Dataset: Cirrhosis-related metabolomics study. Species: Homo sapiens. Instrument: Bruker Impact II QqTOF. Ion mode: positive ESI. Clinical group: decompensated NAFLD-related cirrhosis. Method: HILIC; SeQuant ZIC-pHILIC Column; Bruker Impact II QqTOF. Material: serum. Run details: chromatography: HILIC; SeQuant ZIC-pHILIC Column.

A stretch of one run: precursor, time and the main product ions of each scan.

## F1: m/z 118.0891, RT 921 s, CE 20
# Peak m/z	height
118.0858	100

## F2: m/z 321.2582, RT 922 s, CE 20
# Peak m/z	height
130.0868	21
161.1276	100

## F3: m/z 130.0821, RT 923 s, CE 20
# Peak m/z	height
84.0805	100

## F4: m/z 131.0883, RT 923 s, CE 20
# Peak m/z	height
84.0809	100

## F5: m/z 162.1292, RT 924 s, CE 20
# Peak m/z	height
67.0541	5
70.0648	2
84.0806	100
85.0642	2
85.0848	7
98.0964	10
116.1072	4
130.0859	28
131.0887	2
144.1014	2
162.1325	1

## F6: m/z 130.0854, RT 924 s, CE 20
# Peak m/z	height
84.0809	100

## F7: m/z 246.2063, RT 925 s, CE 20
# Peak m/z	height
228.1931	22
246.2060	100

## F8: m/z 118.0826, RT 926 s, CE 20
# Peak m/z	height
118.0859	100

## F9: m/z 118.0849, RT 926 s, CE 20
# Peak m/z	height
118.0863	100

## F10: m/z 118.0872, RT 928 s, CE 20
# Peak m/z	height
118.0858	100

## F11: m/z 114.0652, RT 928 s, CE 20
# Peak m/z	height
114.0657	100

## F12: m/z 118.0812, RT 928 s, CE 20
# Peak m/z	height
118.0857	100

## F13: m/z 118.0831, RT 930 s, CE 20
# Peak m/z	height
118.0862	100

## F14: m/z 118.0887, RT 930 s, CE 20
# Peak m/z	height
118.0862	100

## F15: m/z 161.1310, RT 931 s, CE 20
# Peak m/z	height
67.0541	4
84.0808	100
85.0839	7
98.0966	9
116.1058	4
130.0855	24
161.1278	5

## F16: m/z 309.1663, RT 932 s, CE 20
# Peak m/z	height
84.0803	90
309.1649	100

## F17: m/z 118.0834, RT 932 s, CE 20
# Peak m/z	height
72.0815	21
118.0859	100

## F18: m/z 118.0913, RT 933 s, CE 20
# Peak m/z	height
118.0857	100

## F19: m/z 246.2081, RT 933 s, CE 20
# Peak m/z	height
88.0748	28
246.2056	100

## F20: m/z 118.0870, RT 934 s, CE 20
# Peak m/z	height
118.0857	100

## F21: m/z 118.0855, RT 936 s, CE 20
# Peak m/z	height
118.0863	100

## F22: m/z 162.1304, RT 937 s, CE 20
# Peak m/z	height
84.0807	100
130.0868	34

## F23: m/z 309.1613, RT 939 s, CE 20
# Peak m/z	height
81.0334	22
84.0809	81
110.0598	22
128.0705	55
130.0864	60
225.1228	32
273.1430	58
291.1543	26
309.1656	100

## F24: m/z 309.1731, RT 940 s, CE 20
# Peak m/z	height
84.0805	100
128.0693	74
130.0857	40
225.1221	68
273.1441	70
291.1552	50

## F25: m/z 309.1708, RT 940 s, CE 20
# Peak m/z	height
84.0810	100
128.0708	55
130.0863	44
225.1223	61
273.1445	58
291.1532	44

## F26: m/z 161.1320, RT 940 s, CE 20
# Peak m/z	height
84.0807	100
98.0976	13
130.0860	28

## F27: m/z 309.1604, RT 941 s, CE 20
# Peak m/z	height
84.0806	87
128.0698	100
130.0855	43
225.1212	48
273.1430	57
291.1548	52
309.1641	97

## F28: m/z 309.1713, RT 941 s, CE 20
# Peak m/z	height
84.0809	100
128.0703	70
130.0871	36
147.1116	19
225.1220	46
273.1429	48
291.1543	62

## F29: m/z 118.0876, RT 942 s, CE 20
# Peak m/z	height
118.0861	100

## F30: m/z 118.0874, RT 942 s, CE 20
# Peak m/z	height
118.0858	100

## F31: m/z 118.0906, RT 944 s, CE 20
# Peak m/z	height
118.0861	100

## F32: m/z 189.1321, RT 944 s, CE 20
# Peak m/z	height
70.0647	100
116.0707	54

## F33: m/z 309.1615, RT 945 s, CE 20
# Peak m/z	height
84.0805	88
128.0701	74
130.0860	64
225.1221	45
273.1429	72
291.1550	46
309.1643	100

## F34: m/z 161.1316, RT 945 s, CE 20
# Peak m/z	height
84.0805	100

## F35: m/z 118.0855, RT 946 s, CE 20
# Peak m/z	height
72.0802	25
118.0860	100

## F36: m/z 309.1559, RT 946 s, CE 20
# Peak m/z	height
84.0805	100
110.0598	17
111.0438	15
128.0700	67
130.0856	44
147.1125	15
225.1230	43
273.1449	62
291.1543	41

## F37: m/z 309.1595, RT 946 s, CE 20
# Peak m/z	height
84.0809	100
128.0695	76
130.0858	46
147.1125	19
225.1230	51
273.1430	83
291.1573	40

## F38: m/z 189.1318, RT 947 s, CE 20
# Peak m/z	height
70.0647	100

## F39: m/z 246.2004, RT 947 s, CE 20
# Peak m/z	height
88.0761	100

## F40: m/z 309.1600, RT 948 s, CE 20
# Peak m/z	height
84.0806	73
128.0700	43
130.0846	29
225.1219	39
273.1439	38
291.1544	30
309.1639	100
